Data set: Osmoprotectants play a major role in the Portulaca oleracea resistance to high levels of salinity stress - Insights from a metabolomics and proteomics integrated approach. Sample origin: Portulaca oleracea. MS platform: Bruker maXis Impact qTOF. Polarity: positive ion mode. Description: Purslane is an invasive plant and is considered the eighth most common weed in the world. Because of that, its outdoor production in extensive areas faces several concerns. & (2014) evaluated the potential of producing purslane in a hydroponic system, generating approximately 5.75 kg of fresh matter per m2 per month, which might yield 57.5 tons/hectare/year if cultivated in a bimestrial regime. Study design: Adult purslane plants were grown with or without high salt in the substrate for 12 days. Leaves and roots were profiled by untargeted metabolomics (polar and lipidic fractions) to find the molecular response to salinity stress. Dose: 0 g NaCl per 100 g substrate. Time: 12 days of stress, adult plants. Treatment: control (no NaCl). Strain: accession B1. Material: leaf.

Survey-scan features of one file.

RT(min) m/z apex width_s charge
2.47 812.557 6.5e3 7 -
2.48 775.536 9.0e3 6 1
2.49 792.565 5.7e5 6 1
2.49 797.520 3.2e5 7 1
2.49 813.493 8.2e4 8 1
2.49 613.484 4.1e4 6 1
2.49 1572.050 1.9e4 5 1
2.49 335.259 5.7e3 6 1
2.49 865.506 5.7e3 7 1
2.49 1567.095 3.4e3 5 1
2.49 933.492 3.2e3 7 1
2.49 1588.024 2.6e3 4 1
2.49 859.488 1.9e3 6 1
2.50 595.473 2.2e3 6 1
2.50 917.471 2.2e3 7 1
2.50 792.995 2.0e3 4 -
2.51 738.532 5.4e3 7 1
2.51 550.492 3.5e3 6 -
2.52 445.369 2.6e4 6 1
2.52 721.503 7.5e3 6 1
2.53 549.489 9.4e3 6 -
2.53 485.361 5.9e3 7 1
2.53 743.484 2.5e3 7 1
2.54 501.336 3.1e3 8 1
2.57 953.561 2.5e3 5 1
2.57 838.574 2.4e3 6 1
2.57 937.587 1.9e4 5 1
2.57 932.632 1.6e4 7 1
2.58 415.358 2.5e3 7 -
2.60 764.544 2.5e3 6 1
2.63 598.417 2.0e3 7 -
2.64 963.602 1.0e4 7 1
2.64 958.648 7.1e3 7 1
2.66 568.429 2.9e4 7 1
2.66 597.413 4.6e3 7 -
2.66 613.388 3.2e3 8 1
2.67 395.368 3.5e3 8 1
2.67 602.391 3.1e3 7 1
2.67 485.304 2.2e3 24 -
2.68 383.368 7.2e3 7 1
2.69 738.508 8.4e3 6 1
2.70 585.413 9.7e3 7 1
2.70 601.387 6.5e3 7 -
2.70 690.507 3.2e3 8 -
2.70 580.458 2.9e3 7 -
2.70 285.279 2.0e3 7 -
2.73 780.555 1.0e5 7 1
2.73 723.519 5.7e3 7 1
2.73 552.507 3.7e3 6 -
2.74 740.544 4.0e3 8 1
2.74 469.330 2.6e3 18 -
2.74 745.500 2.5e3 8 1
2.75 802.539 5.8e3 12 1
2.75 551.504 5.3e3 7 -
2.77 1194.820 3.9e3 7 1
2.78 311.295 3.0e3 7 1
2.79 818.513 3.0e3 9 1
2.79 717.527 1.9e3 10 -
2.82 716.523 3.8e3 10 -
2.82 797.587 3.1e3 7 -
2.82 445.369 7.2e3 8 1
2.83 815.508 3.7e4 8 1
2.83 749.535 2.4e3 7 1
2.84 794.579 7.3e4 6 1
2.85 799.535 9.6e4 7 1
2.85 615.499 6.6e3 7 1
2.85 766.560 3.0e3 7 1
2.85 777.552 2.0e3 6 -
2.86 577.519 2.6e3 6 1
2.91 397.384 5.1e4 7 1
2.91 594.474 1.8e4 7 1
2.92 599.430 4.9e4 8 1
2.92 934.647 1.2e4 7 1
2.92 1175.869 7.5e3 5 1
2.92 667.417 2.5e3 7 1
2.92 615.403 2.5e4 8 1
2.92 939.603 1.9e4 7 1
2.92 955.577 2.5e3 4 1
2.93 399.391 3.0e3 7 -
2.95 1045.806 2.4e3 4 1
2.99 469.366 2.3e4 7 1
3.00 485.341 1.1e4 7 1
3.00 915.743 3.6e3 6 1
3.01 429.374 6.6e4 7 1
3.01 447.383 2.4e3 5 -
3.02 714.508 1.3e4 8 1
3.07 445.369 7.6e3 10 -
3.07 471.797 2.2e3 3 -
3.07 489.807 2.1e3 4 -
3.07 756.556 1.7e5 8 1
3.07 778.537 8.4e3 9 -
3.09 485.359 3.3e3 4 -
3.09 914.512 2.2e3 9 1
3.09 601.445 2.0e3 7 -
3.09 449.377 1.9e3 14 -
3.10 469.324 2.5e3 6 1
3.10 465.351 2.0e3 12 -
3.10 846.524 2.0e3 7 -
3.11 431.353 5.3e4 7 1
3.11 740.524 8.1e3 8 1
